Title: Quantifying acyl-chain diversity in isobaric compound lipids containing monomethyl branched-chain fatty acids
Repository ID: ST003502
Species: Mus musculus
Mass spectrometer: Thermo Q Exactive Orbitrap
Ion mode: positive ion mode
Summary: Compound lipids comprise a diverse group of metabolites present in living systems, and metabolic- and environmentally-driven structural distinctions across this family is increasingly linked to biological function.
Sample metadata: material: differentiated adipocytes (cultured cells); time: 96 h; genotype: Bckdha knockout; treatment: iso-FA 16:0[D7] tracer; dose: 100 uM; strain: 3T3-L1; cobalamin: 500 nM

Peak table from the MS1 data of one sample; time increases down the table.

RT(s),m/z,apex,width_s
1193,704.5211,1.8e6,5
1193,856.5801,1.8e6,4
1193,774.6720,1.6e6,7
1193,769.5548,1.4e6,8
1193,805.5848,1.2e6,6
1193,721.5068,8.9e5,4
1193,775.5962,5.9e5,8
1193,1536.2520,5.0e5,5
1193,370.3542,5.0e5,9
1193,720.5116,3.9e5,8
1193,1465.1316,3.7e5,5
1193,838.5576,3.4e5,13
1194,730.5373,1.2e6,6
1194,850.7831,7.7e5,16
1194,787.5529,5.2e5,8
1194,1601.2182,3.1e5,4
1195,749.5806,9.6e5,8
1195,1491.1480,7.8e5,4
1195,1508.1016,5.4e5,7
1195,603.5328,4.5e5,11
1196,746.5092,2.8e6,8
1196,759.6023,2.3e6,7
1196,361.2730,7.0e5,5
1196,364.2602,6.9e5,7
1196,825.6482,5.9e5,6
1196,533.4917,4.3e5,7
1196,1534.1180,3.9e5,9
1196,1448.0467,1.6e6,4
1196,484.2814,1.0e6,6
1196,707.5708,7.0e5,7
1196,1398.0310,5.8e5,3
1196,1424.0471,5.2e5,4
1196,266.2836,4.4e5,6
1197,793.6428,3.3e6,14
1197,799.5979,1.6e6,8
1197,1474.0614,1.3e6,6
1197,732.5513,8.6e5,3
1197,1501.1886,7.5e5,4
1197,1528.2113,6.5e5,11
1197,1500.0785,6.3e5,4
1197,1518.1577,6.2e5,7
1197,1544.1579,5.8e5,12
1197,609.5232,5.6e5,8
1197,843.6597,5.5e5,7
1197,1569.1685,5.0e5,6
1197,480.3955,3.3e5,5
1197,1480.0681,3.3e5,4
1198,1468.1305,2.2e6,5
1198,772.5237,2.0e6,8
1198,1458.0889,1.6e6,5
1198,713.6169,6.0e5,7
1198,527.5519,5.1e5,6
1198,1506.0850,4.3e5,9
1199,1484.1047,2.5e6,5
1199,792.5888,1.8e6,6
1199,801.6699,1.1e6,5
1199,827.6849,4.4e5,7
1199,777.6462,4.3e5,10
1199,851.6617,4.2e5,8
1199,1434.0889,3.6e5,4
1200,1510.1191,1.8e6,6
1200,556.4928,1.3e6,7
1200,521.4556,9.6e5,6
1200,1536.1325,5.0e5,7
1200,1532.0983,3.8e5,6
1200,840.5728,3.4e5,7
1200,545.5627,3.3e5,6
1201,704.5575,1.1e6,6
1201,285.2416,4.1e5,5
1202,627.5333,8.9e5,7
1202,632.5236,5.9e5,6
1202,799.5429,4.5e5,14
1202,699.5655,7.3e5,7
1202,782.5967,3.1e5,12
1203,547.4712,3.1e6,7
1203,1574.1966,4.3e5,9
1204,1491.1832,9.4e5,6
1204,565.4820,8.7e5,6
1204,798.5397,8.4e5,14
1204,587.4640,7.2e5,14
1204,795.6486,4.7e5,11
1204,756.5886,3.6e5,9
1205,732.6578,2.0e6,7
1205,757.5879,1.2e6,5
1205,753.5919,9.8e5,6
1205,1542.1407,7.3e5,8
1205,1568.1597,4.4e5,17
1206,760.6570,2.6e6,10
1206,727.5457,1.5e6,8
1206,1596.1928,1.1e6,6
1206,778.5709,6.8e5,7
1206,844.6399,5.3e5,6
1207,768.5521,3.2e6,9
1207,753.5588,1.5e6,5
1207,775.6320,1.2e6,7
1207,798.5987,1.2e6,12
1207,1592.1585,3.9e5,4
1207,862.6311,3.2e5,4
1208,1620.1927,8.6e5,4
1208,1552.1282,5.1e5,5
